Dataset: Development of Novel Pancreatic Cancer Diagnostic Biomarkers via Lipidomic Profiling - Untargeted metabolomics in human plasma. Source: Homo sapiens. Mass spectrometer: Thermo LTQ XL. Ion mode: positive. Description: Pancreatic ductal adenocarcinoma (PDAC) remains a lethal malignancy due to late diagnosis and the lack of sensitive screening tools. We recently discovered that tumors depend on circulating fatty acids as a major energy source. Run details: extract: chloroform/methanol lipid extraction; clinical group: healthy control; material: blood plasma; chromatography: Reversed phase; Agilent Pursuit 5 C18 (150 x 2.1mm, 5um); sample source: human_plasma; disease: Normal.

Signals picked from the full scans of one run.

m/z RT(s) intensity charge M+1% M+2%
143.045 402 2.5e5 - - -
259.189 403 4.1e5 - - -
209.051 403 2.8e5 - - -
195.035 403 2.4e5 - - -
205.085 403 1.7e5 - - -
808.583 404 2.4e5 - - -
784.581 412 1.0e6 1 49 -
792.585 412 3.0e5 - - -
810.599 413 2.2e5 - - -
742.572 414 1.2e6 1 46 -
369.350 415 4.0e5 - - -
768.587 416 1.4e6 1 50 -
772.582 416 4.6e5 - - -
301.140 417 2.6e6 1 18 -
259.201 418 6.7e5 - - -
281.171 418 5.2e5 - - -
205.085 418 4.3e5 - - -
794.603 418 3.8e5 - - -
61.064 418 2.4e6 - - -
279.158 418 2.2e6 1 18 -
83.046 419 6.6e5 - - -
185.092 419 3.5e5 - - -
731.603 421 2.8e5 - - -
734.567 422 1.7e5 - - -
834.597 422 1.5e5 - - -
760.583 429 8.6e5 1 43 -
104.114 432 1.6e5 - - -
810.597 434 4.9e5 1 52 -
135.101 435 1.2e5 - - -
273.297 436 1.3e5 - - -
259.189 436 4.5e5 - - -
280.161 436 1.5e5 - - -
786.598 438 8.1e5 1 46 -
157.061 444 1.3e5 - - -
143.045 445 3.2e5 - - -
115.014 445 1.4e5 - - -
83.046 447 6.6e5 - - -
272.294 450 7.6e5 - - -
259.263 450 4.2e5 - - -
157.083 450 2.8e5 - - -
309.202 450 2.6e5 - - -
302.143 451 3.9e5 - - -
149.022 451 2.8e5 - - -
812.614 456 4.2e5 - - -
421.399 456 2.5e5 - - -
480.512 462 1.5e6 1 35 -
143.045 464 3.9e5 - - -
281.171 465 7.4e5 - - -
309.202 465 3.2e5 - - -
157.083 466 3.3e5 - - -
301.140 467 3.5e6 1 17 -
195.035 467 3.6e5 - - -
149.022 468 4.5e5 - - -
279.158 469 4.1e6 1 16 -
259.189 469 1.2e6 - - -
205.085 469 7.9e5 - - -
122.125 469 5.1e5 - - -
259.281 469 4.5e5 - - -
391.282 469 3.0e5 - - -
759.634 474 5.0e5 1 52 -
785.651 476 2.1e5 - - -
788.614 480 4.8e5 1 52 -
143.045 481 5.6e5 - - -
115.014 481 2.3e5 - - -
785.652 486 2.3e5 - - -
811.667 487 4.8e5 - - -
309.202 495 4.6e5 - - -
157.083 497 4.3e5 - - -
270.315 499 6.9e6 1 20 -
280.161 499 7.4e5 - - -
279.158 501 4.3e6 - - -
122.125 505 4.2e5 - - -
259.189 506 1.2e6 - - -
205.085 507 8.4e5 - - -
149.023 507 5.1e5 - - -
286.309 510 1.9e7 1 20 -
508.543 521 1.6e6 1 34 -
149.023 528 4.6e5 - - -
259.240 530 4.1e5 - - -
309.202 533 5.2e5 - - -
281.171 534 1.3e6 - - -
301.140 535 6.0e6 1 17 -
185.092 535 1.1e6 - - -
143.045 535 6.9e5 - - -
157.083 535 5.8e5 - - -
83.046 537 1.2e6 - - -
463.446 542 6.4e6 1 28 -
787.666 543 3.9e5 - - -
813.682 546 8.4e5 1 48 -
149.023 550 3.8e5 - - -
122.125 557 4.0e5 - - -
536.575 602 6.1e5 - - -
279.158 605 5.0e6 1 16 -
258.278 605 3.8e6 1 18 -
259.200 605 1.2e6 - - -
209.051 605 7.5e5 - - -
157.083 605 7.5e5 - - -
149.023 609 5.2e5 - - -
413.265 618 3.9e5 - - -
259.189 637 1.1e6 - - -
259.200 644 1.1e6 - - -
259.281 644 6.2e5 - - -
413.265 655 4.5e5 - - -
205.085 660 9.1e5 - - -
259.189 664 1.1e6 - - -
413.265 721 4.1e5 - - -
115.014 739 3.5e5 - - -
157.079 751 6.2e5 - - -
157.082 760 6.6e5 - - -
157.078 762 5.9e5 - - -
100.998 766 3.0e5 - - -
157.082 774 6.5e5 - - -
157.067 774 3.2e5 - - -
157.082 777 6.8e5 - - -
157.067 779 3.3e5 - - -
100.998 788 2.8e5 - - -
157.078 792 6.8e5 - - -
157.067 794 3.0e5 - - -
533.524 809 1.6e6 1 33 -
122.125 818 3.2e5 - - -
157.082 821 7.3e5 - - -
157.078 836 7.2e5 - - -
90.976 836 3.7e5 - - -
309.202 839 9.3e5 - - -
157.083 845 6.5e5 - - -
122.125 849 3.2e5 - - -
157.079 865 6.9e5 - - -
122.125 865 3.3e5 - - -
302.143 881 1.8e6 - - -
157.083 881 7.5e5 - - -
413.265 881 5.0e5 - - -
157.082 892 7.2e5 - - -
122.125 902 3.0e5 - - -
122.125 906 3.5e5 - - -
90.976 907 3.1e5 - - -
157.078 916 6.4e5 - - -
157.067 925 3.4e5 - - -
157.067 932 3.1e5 - - -
369.350 935 3.3e5 - - -
157.067 945 3.2e5 - - -
157.082 949 7.0e5 - - -
90.976 951 2.9e5 - - -
122.125 960 2.9e5 - - -
90.976 961 3.3e5 - - -
281.171 964 2.0e6 - - -
157.082 964 7.3e5 - - -
157.067 964 3.4e5 - - -
157.067 968 3.6e5 - - -
157.078 974 8.4e5 - - -
301.140 975 1.0e7 - - -
157.082 976 7.3e5 - - -
413.265 979 5.2e5 - - -
90.976 981 3.2e5 - - -
157.083 988 7.6e5 - - -
157.067 995 3.4e5 - - -
157.081 1002 7.9e5 - - -
157.078 1007 6.8e5 - - -
157.079 1013 7.0e5 - - -
157.083 1021 7.0e5 - - -
157.078 1028 7.2e5 - - -
100.998 1031 3.9e5 - - -
115.014 1033 4.6e5 - - -
185.092 1034 1.4e6 - - -
143.045 1036 9.9e5 - - -
195.035 1036 6.5e5 - - -
466.533 1043 1.7e6 1 30 -
316.308 1043 6.0e5 - - -
205.079 1046 4.9e5 - - -
83.046 1051 4.8e6 - - -
226.950 1051 2.7e6 - - -
158.963 1051 2.5e6 - - -
157.083 1051 7.7e5 - - -
294.938 1051 5.6e5 - - -
118.122 1051 5.6e5 - - -
90.976 1052 2.5e6 - - -
189.096 1061 3.4e7 1 11 15
205.074 1061 3.0e7 1 7 -
145.016 1061 2.2e7 - - -
129.039 1061 7.2e6 - - -
161.065 1061 6.5e6 - - -
191.022 1061 4.4e6 - - -
177.043 1061 2.7e6 - - -
258.997 1061 2.6e6 - - -
274.974 1061 1.6e6 - - -
147.049 1061 1.4e6 - - -
121.122 1069 4.2e7 - - -
121.122 1095 4.7e7 - - -
121.122 1102 4.9e7 - - -
149.023 1110 4.7e5 - - -
316.308 1110 4.4e5 - - -
191.022 1115 5.2e5 - - -
316.308 1122 6.5e5 - - -
191.022 1135 4.7e5 - - -
62.068 1144 6.6e5 - - -
121.122 1163 5.2e7 - - -
121.122 1166 4.9e7 - - -
121.122 1170 5.1e7 - - -
62.068 1185 5.7e5 - - -
